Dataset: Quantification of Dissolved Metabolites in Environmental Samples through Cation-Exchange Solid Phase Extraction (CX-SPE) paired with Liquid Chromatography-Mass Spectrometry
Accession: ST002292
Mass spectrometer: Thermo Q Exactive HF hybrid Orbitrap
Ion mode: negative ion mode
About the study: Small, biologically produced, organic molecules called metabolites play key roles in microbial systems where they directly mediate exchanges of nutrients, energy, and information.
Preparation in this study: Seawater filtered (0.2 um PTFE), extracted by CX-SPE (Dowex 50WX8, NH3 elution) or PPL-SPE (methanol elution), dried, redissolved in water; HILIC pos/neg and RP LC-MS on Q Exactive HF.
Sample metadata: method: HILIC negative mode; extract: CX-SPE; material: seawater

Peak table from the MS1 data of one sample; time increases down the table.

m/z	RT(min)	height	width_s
198.954	11.23	3.7e4	65
170.046	11.23	3.7e4	31
310.902	11.24	1.5e5	69
141.000	11.24	1.3e5	48
82.960	11.24	4.6e4	10
248.054	11.24	4.4e4	26
155.946	11.26	2.4e5	186
61.001	11.28	1.8e5	4
235.954	11.28	1.2e5	177
61.027	11.28	7.3e4	33
116.024	11.29	7.8e4	13
255.100	11.29	4.0e4	14
122.071	11.29	3.9e4	13
91.021	11.31	1.1e5	565
76.987	11.31	3.8e4	16
211.074	11.31	3.7e4	8
114.935	11.32	1.0e5	7
95.984	11.32	4.8e4	9
243.100	11.34	4.1e4	8
214.080	11.36	2.8e5	54
138.019	11.36	1.5e5	94
257.013	11.36	6.4e4	7
151.051	11.36	3.6e4	17
203.056	11.37	3.8e4	63
108.995	11.37	3.7e4	52
115.029	11.37	3.6e4	9
61.017	11.39	8.5e4	16
99.044	11.40	3.7e4	14
373.023	11.42	1.3e5	22
61.027	11.42	7.1e4	43
350.045	11.42	5.6e4	22
118.050	11.42	4.2e4	6
226.108	11.42	4.2e4	15
417.976	11.44	4.6e4	44
124.001	11.44	4.4e4	79
157.011	11.46	5.7e4	11
148.112	11.47	6.2e4	13
267.073	11.49	7.0e4	24
94.963	11.49	4.5e4	9
214.081	11.52	2.5e5	9
104.034	11.52	1.2e5	19
96.969	11.52	9.7e4	57
84.027	11.52	4.3e4	28
139.031	11.54	5.9e4	25
156.951	11.54	3.7e4	37
94.004	11.57	7.2e4	21
179.057	11.57	4.1e4	6
141.000	11.58	1.5e5	24
212.132	11.58	7.5e4	69
339.905	11.58	7.4e4	47
61.116	11.62	1.7e5	42
61.027	11.65	7.4e4	16
189.040	11.65	6.1e4	85
77.968	11.68	2.5e5	633
61.002	11.70	1.0e5	5
134.972	11.74	6.7e4	21
92.927	11.74	5.2e4	80
161.045	11.76	1.3e5	83
146.045	11.78	9.7e4	18
196.054	11.78	4.9e4	60
292.892	11.79	1.3e5	136
61.002	11.79	1.3e5	13
339.200	11.79	4.6e4	101
113.060	11.79	3.7e4	15
90.009	11.81	1.5e5	8
187.062	11.81	1.2e5	8
341.109	11.81	1.2e5	35
114.935	11.81	1.2e5	55
234.933	11.81	8.8e4	62
190.073	11.81	8.2e4	13
174.067	11.81	6.3e4	12
142.040	11.81	4.5e4	13
162.067	11.83	1.9e5	9
144.056	11.83	1.3e5	11
172.062	11.83	1.0e5	4
210.078	11.83	8.2e4	13
89.013	11.83	6.5e4	7
160.062	11.83	5.5e4	8
198.954	11.83	4.5e4	25
227.093	11.83	4.4e4	9
217.072	11.83	4.2e4	21
204.089	11.83	4.1e4	21
205.073	11.83	4.0e4	11
311.902	11.83	3.7e4	44
151.062	11.83	3.7e4	24
112.039	11.84	4.8e4	21
84.027	11.84	4.4e4	39
137.940	11.86	2.1e5	191
173.035	11.86	3.7e4	85
174.961	11.87	9.8e4	126
61.017	11.87	6.7e4	28
235.122	11.87	5.4e4	94
428.851	11.87	4.8e4	68
158.072	11.89	4.9e4	28
329.125	11.89	4.9e4	52
122.035	11.91	2.3e5	16
146.054	11.91	4.9e4	12
196.063	11.91	4.0e4	15
104.024	11.92	6.5e4	20
199.073	11.92	4.5e4	13
110.071	11.92	4.2e4	27
94.004	11.92	4.1e4	15
61.005	11.92	3.9e4	9
377.086	11.92	3.9e4	22
80.011	11.94	2.7e5	727
233.924	11.94	1.4e5	124
78.966	11.95	2.3e5	184
194.940	11.95	1.8e5	130
141.000	11.95	1.4e5	30
300.905	11.95	7.5e4	56
78.958	11.95	5.9e4	16
227.099	11.95	5.5e4	29
167.053	11.97	3.7e4	35
110.984	11.97	3.6e4	25
61.003	12.00	6.0e4	17
94.996	12.04	5.5e4	69
61.036	12.05	7.1e4	19
176.082	12.05	3.8e4	6
61.027	12.07	6.8e4	22
94.963	12.07	6.1e4	78
406.869	12.07	4.5e4	62
99.044	12.08	3.7e4	18
92.032	12.10	4.2e4	20
76.987	12.10	4.0e4	6
132.029	12.12	1.3e5	20
205.073	12.12	4.6e4	22
381.204	12.13	4.0e4	31
114.004	12.15	8.8e4	12
257.939	12.17	5.0e4	28
256.915	12.18	5.9e4	41
94.962	12.18	5.4e4	65
322.887	12.21	9.2e4	66
109.941	12.21	5.7e4	24
107.037	12.21	3.6e4	6
199.018	12.25	9.9e4	12
78.958	12.25	4.2e4	26
93.017	12.25	3.7e4	6
122.035	12.28	2.2e5	10
216.922	12.28	5.7e4	62
132.019	12.28	4.2e4	21
199.073	12.28	4.2e4	11
76.003	12.28	4.0e4	10
168.058	12.28	3.8e4	11
74.961	12.30	4.9e4	98
162.030	12.31	3.8e4	57
114.935	12.33	9.8e4	13
159.029	12.33	7.0e4	19
94.996	12.33	4.4e4	38
158.035	12.34	3.8e4	15
122.035	12.36	1.8e5	11
158.046	12.36	5.7e4	24
204.089	12.36	4.8e4	40
142.040	12.36	4.3e4	41
78.973	12.38	4.6e4	29
94.997	12.38	4.3e4	14
80.974	12.39	4.2e4	18
95.984	12.41	5.0e4	5
98.966	12.41	4.0e4	22
125.899	12.43	8.0e4	17
227.097	12.43	4.1e4	10
141.000	12.44	1.1e5	4
166.014	12.44	5.0e4	14
61.017	12.46	9.5e4	8
156.052	12.46	4.7e4	6
61.004	12.46	4.3e4	12
135.030	12.48	5.0e4	32
141.000	12.49	1.3e5	19
320.896	12.49	4.2e4	12
242.997	12.49	4.0e4	9
94.924	12.49	3.7e4	38
210.078	12.51	8.5e4	17
61.027	12.51	7.4e4	11
196.063	12.51	5.2e4	29
246.898	12.51	4.4e4	69
95.060	12.51	4.3e4	13
93.017	12.51	4.1e4	12
211.074	12.51	4.0e4	12
212.018	12.52	7.4e4	51
237.089	12.52	4.6e4	46
200.057	12.52	4.1e4	35
205.073	12.52	4.0e4	17
113.023	12.52	3.8e4	72
122.035	12.54	2.4e5	15
66.009	12.54	2.0e5	12
61.002	12.54	2.0e5	16
108.019	12.54	1.5e5	14
65.997	12.54	1.5e5	16
90.009	12.54	1.2e5	20
94.004	12.54	6.7e4	12
174.078	12.54	5.0e4	19
76.003	12.54	4.2e4	9
215.010	12.54	4.0e4	21
177.040	12.56	8.5e4	36
69.008	12.56	6.8e4	11
103.002	12.57	4.9e4	5
129.018	12.59	4.8e4	27
258.921	12.61	4.2e4	86
374.128	12.62	4.3e4	12
416.145	12.65	2.5e5	12
114.935	12.65	9.7e4	5
397.114	12.65	9.3e4	12
212.130	12.65	6.0e4	8
399.155	12.65	5.8e4	11
351.143	12.65	4.7e4	9
503.078	12.65	4.7e4	14
84.990	12.65	3.8e4	31
98.966	12.65	3.7e4	10
481.096	12.67	1.2e5	11
391.124	12.67	1.1e5	14
355.154	12.67	9.0e4	11
587.061	12.67	4.9e4	11
415.142	12.69	4.0e4	11
388.123	12.70	4.4e4	15
227.094	12.72	6.6e4	63
120.037	12.75	1.3e5	12
170.009	12.75	6.1e4	11
339.200	12.75	5.2e4	13
214.081	12.77	2.1e5	10
102.027	12.77	1.1e5	11
143.026	12.77	6.8e4	11
164.035	12.77	5.4e4	9
232.991	12.78	5.2e4	12
417.976	12.78	5.0e4	70
61.996	12.80	2.9e5	26
192.998	12.80	1.0e5	12
125.899	12.80	6.5e4	16
61.027	12.80	6.2e4	32
94.996	12.80	3.8e4	23
257.939	12.82	4.6e4	23
560.876	12.82	3.7e4	19
122.035	12.83	2.5e5	4
61.002	12.83	2.4e5	4
175.024	12.83	8.9e4	23
178.062	12.83	5.6e4	21
162.078	12.83	4.4e4	34
110.071	12.83	3.8e4	22
298.963	12.85	4.4e4	12
205.073	12.88	3.9e4	14
162.030	12.88	3.8e4	29
122.035	12.90	2.1e5	6
158.072	12.90	4.3e4	43
61.010	12.90	3.9e4	7
114.935	12.91	1.1e5	16
145.013	12.93	6.0e4	20
166.014	12.95	3.8e4	22
125.899	12.96	7.9e4	22
61.017	13.00	1.0e5	5
182.009	13.00	3.8e4	49
191.019	13.01	4.0e4	32
139.006	13.03	1.4e5	38
121.028	13.05	1.9e5	5
122.035	13.05	1.4e5	6
76.003	13.06	4.2e4	10
104.024	13.06	3.8e4	15
161.046	13.08	9.5e4	12
158.072	13.08	3.9e4	15
146.965	13.10	1.9e5	97
151.062	13.10	4.0e4	8
114.935	13.12	1.0e5	16
216.089	13.13	8.2e4	8
160.062	13.13	4.5e4	22
243.100	13.13	3.9e4	12
144.975	13.15	1.7e5	218
119.946	13.15	8.4e4	61
169.051	13.15	4.4e4	12
117.045	13.15	3.8e4	14
214.080	13.16	2.3e5	98
138.940	13.16	4.7e4	30
428.851	13.16	4.3e4	74
94.924	13.16	4.2e4	12
116.034	13.16	3.7e4	48
121.029	13.18	2.3e5	8
166.957	13.18	1.9e5	232
61.027	13.20	5.6e4	21
416.842	13.21	6.5e4	85
127.896	13.21	3.8e4	52
107.037	13.23	5.1e4	7
122.035	13.25	1.8e5	7
84.990	13.26	4.2e4	35
61.002	13.30	1.9e5	3
227.093	13.30	7.3e4	40
246.898	13.30	5.3e4	76
483.947	13.30	3.9e4	18
121.029	13.31	2.5e5	48
163.024	13.31	1.5e5	30
286.891	13.31	5.3e4	71
110.071	13.33	4.5e4	12
99.044	13.33	3.7e4	56
61.017	13.34	1.1e5	17
212.018	13.34	6.4e4	18
228.981	13.34	5.9e4	14
115.003	13.36	2.0e5	35
204.913	13.36	1.2e5	74
155.988	13.36	4.5e4	18
506.833	13.36	4.4e4	65
114.935	13.38	1.0e5	27
166.022	13.38	7.3e4	26
76.003	13.41	4.3e4	8
137.046	13.41	3.7e4	26
181.014	13.43	6.6e4	15
139.006	13.44	1.2e5	29
179.057	13.44	4.5e4	43
222.915	13.44	4.1e4	43
155.035	13.44	3.9e4	21
158.072	13.46	4.1e4	9
61.027	13.48	5.5e4	23
230.105	13.48	4.0e4	20
92.927	13.51	4.7e4	66
61.004	13.53	5.1e4	12
334.897	13.56	2.4e5	96
350.870	13.56	7.3e4	49
381.204	13.56	4.4e4	12
347.886	13.56	4.1e4	76
214.080	13.64	2.6e5	62
122.035	13.64	2.2e5	18
141.000	13.64	1.5e5	109
116.024	13.64	1.1e5	15
212.132	13.64	6.7e4	67
93.018	13.64	4.8e4	11
142.040	13.64	4.1e4	13
211.074	13.64	3.7e4	41
112.998	13.66	6.6e4	26
157.011	13.66	5.6e4	28
74.961	13.66	4.8e4	28
68.024	13.66	4.2e4	8
152.986	13.67	1.0e5	16
226.994	13.67	7.5e4	18
61.998	13.67	7.1e4	39
222.915	13.67	4.2e4	42
255.100	13.71	5.0e4	27
288.909	13.71	4.7e4	38
159.030	13.71	4.5e4	13
78.958	13.71	4.0e4	33
297.153	13.71	3.7e4	22
114.935	13.73	1.0e5	7
169.051	13.73	4.4e4	23
212.017	13.74	7.5e4	20
440.861	13.74	7.4e4	87
61.004	13.76	5.1e4	7
217.072	13.76	4.0e4	12
66.009	13.77	2.2e5	12
65.997	13.77	1.7e5	16
87.044	13.77	1.5e5	98
125.035	13.77	1.3e5	27
152.046	13.77	1.0e5	15
310.878	13.77	9.5e4	91
150.030	13.77	7.7e4	10
123.019	13.77	6.7e4	28
69.008	13.77	6.0e4	27
158.046	13.77	5.5e4	9
61.027	13.77	5.4e4	23
76.003	13.77	5.3e4	15
336.328	13.77	4.5e4	69
76.987	13.77	4.0e4	30
135.030	13.77	3.9e4	16
212.878	13.79	7.1e4	14
211.277	13.79	6.3e4	15
215.002	13.79	5.5e4	11
178.933	13.79	5.0e4	47
61.009	13.79	4.6e4	62
145.983	13.81	5.0e4	136
122.024	13.81	4.1e4	27
139.006	13.82	1.2e5	9
400.868	13.84	1.7e5	99
135.067	13.84	5.4e4	66
101.980	13.84	5.1e4	86
114.935	13.86	1.1e5	34
61.027	13.86	6.2e4	34
139.937	13.86	4.5e4	61
187.097	13.86	3.9e4	152
268.925	13.87	1.1e5	84
281.052	13.87	7.0e4	19
183.491	13.87	5.1e4	9
456.835	13.87	3.7e4	20
200.986	13.89	2.0e5	18
215.010	13.89	4.8e4	101
155.988	13.89	4.6e4	12
185.046	13.89	4.5e4	30
227.094	13.89	4.1e4	8
122.035	13.90	2.3e5	4
96.969	13.90	1.2e5	104
180.077	13.90	4.6e4	34
212.133	13.94	7.3e4	14
227.092	13.94	6.7e4	19
124.051	13.95	2.1e5	18
173.083	13.95	1.2e5	11
99.988	13.95	1.1e5	15
108.056	13.95	8.2e4	13
69.008	13.95	7.1e4	18
193.073	13.95	6.9e4	8
138.030	13.95	6.8e4	10
76.003	13.95	6.1e4	21
156.056	13.95	6.0e4	15
160.062	13.95	6.0e4	25
94.004	13.95	5.5e4	9
104.024	13.95	5.2e4	8
135.030	13.95	4.9e4	14
179.057	13.95	4.7e4	28
138.977	13.95	4.7e4	13
115.029	13.95	4.6e4	22
